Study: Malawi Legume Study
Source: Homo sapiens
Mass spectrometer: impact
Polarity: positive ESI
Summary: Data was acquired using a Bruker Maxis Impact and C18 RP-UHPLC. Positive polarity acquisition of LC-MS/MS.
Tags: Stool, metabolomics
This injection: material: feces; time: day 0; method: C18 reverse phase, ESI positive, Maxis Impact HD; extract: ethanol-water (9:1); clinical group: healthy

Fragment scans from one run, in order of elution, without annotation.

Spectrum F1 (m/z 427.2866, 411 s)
Mid-size peaks [10-30%]: 82.9423; 83.0840; 95.0882; 120.0804; 138.0648; 161.1227; 165.0494; 168.0378; 177.1667; 182.1153; 221.1564; 253.2818; 257.2129; 287.2009; 304.1870; 371.1897; 378.9416; 387.3225; 407.7925; 425.2243. Big peaks [above 30% of base peak]: 85.0290; 427.2874.

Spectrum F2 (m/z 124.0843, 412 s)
Big peaks [above 30% of base peak]: 83.0580; 84.0328; 85.0402; 108.9620.

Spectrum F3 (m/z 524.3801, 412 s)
Small peaks [below 10%]: 125.0008; 185.0737. Mid-size peaks [10-30%]: 341.3074. Big peaks [above 30% of base peak]: 184.0760; 524.3774.

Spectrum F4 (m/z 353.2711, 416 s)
Small peaks [below 10%]: 75.0237; 82.9475; 114.9649; 179.1100; 184.0709; 185.0771; 191.0972; 222.1177; 242.1598; 245.1582; 247.0161; 264.2744; 278.2838; 295.2796; 313.2942; 324.1593; 349.2967; 351.0385. Mid-size peaks [10-30%]: 230.1395; 331.3135; 351.1865. Big peaks [above 30% of base peak]: 353.2689.

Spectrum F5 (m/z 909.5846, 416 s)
Small peaks [below 10%]: 159.0958; 167.0437; 233.0311; 286.9685; 332.2141; 419.0970; 487.1996; 517.2322; 524.7672; 578.7828; 580.1818; 582.2087; 640.4497; 777.4110; 813.9088; 863.5765; 864.1435; 906.6510; 906.9282. Mid-size peaks [10-30%]: 353.2804; 864.5801. Big peaks [above 30% of base peak]: 909.5829.

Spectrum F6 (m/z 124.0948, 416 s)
Big peaks [above 30% of base peak]: 95.0880; 107.0625.

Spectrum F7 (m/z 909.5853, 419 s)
Small peaks [below 10%]: 87.0461; 124.0802; 126.0634; 186.9184; 261.1344; 341.3129; 368.9559; 375.1198; 469.1053; 505.0989; 510.2926; 526.2666; 557.3862; 582.1976; 615.3252; 630.9208; 797.8214; 860.0516; 864.5924; 905.6431; 906.6533. Big peaks [above 30% of base peak]: 909.5855.

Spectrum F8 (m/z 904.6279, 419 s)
Big peaks [above 30% of base peak]: 87.0448; 129.1401; 135.1057; 137.0606; 167.9806; 208.8664; 278.9552; 421.9945; 465.2456; 500.0534; 505.2396; 550.7534; 574.3161; 584.2809; 589.3622; 625.7020; 647.4189; 748.2316; 805.5488; 860.0601; 863.5917; 901.4816.

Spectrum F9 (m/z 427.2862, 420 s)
Small peaks [below 10%]: 85.0158; 85.0291; 86.0326; 137.0711; 141.1301; 155.0100; 157.0533; 165.0055; 177.0643; 187.1172; 226.9553; 283.1026; 295.1656; 312.2784; 330.2236; 353.1528; 367.2816; 367.3081; 393.2386; 424.7925; 425.2197. Big peaks [above 30% of base peak]: 427.2858.

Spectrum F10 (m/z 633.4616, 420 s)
Small peaks [below 10%]: 158.9631; 162.9933; 182.0820; 189.0478; 212.2547; 253.0659; 288.0622; 329.1607; 371.2589; 411.2141; 465.9721; 484.8348; 486.1801; 488.9184; 513.3790; 535.0477; 543.3522; 579.0422; 613.0172; 630.5020. Mid-size peaks [10-30%]: 629.5144. Big peaks [above 30% of base peak]: 633.4583.

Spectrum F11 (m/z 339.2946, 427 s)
Small peaks [below 10%]: 83.0863; 95.0853; 163.0701; 231.2128; 308.3040; 331.2176. Big peaks [above 30% of base peak]: 337.1072; 339.2944.

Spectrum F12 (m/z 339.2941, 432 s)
Small peaks [below 10%]: 97.1029; 121.1030; 223.2186. Mid-size peaks [10-30%]: 83.0852. Big peaks [above 30% of base peak]: 337.1089; 339.2948.
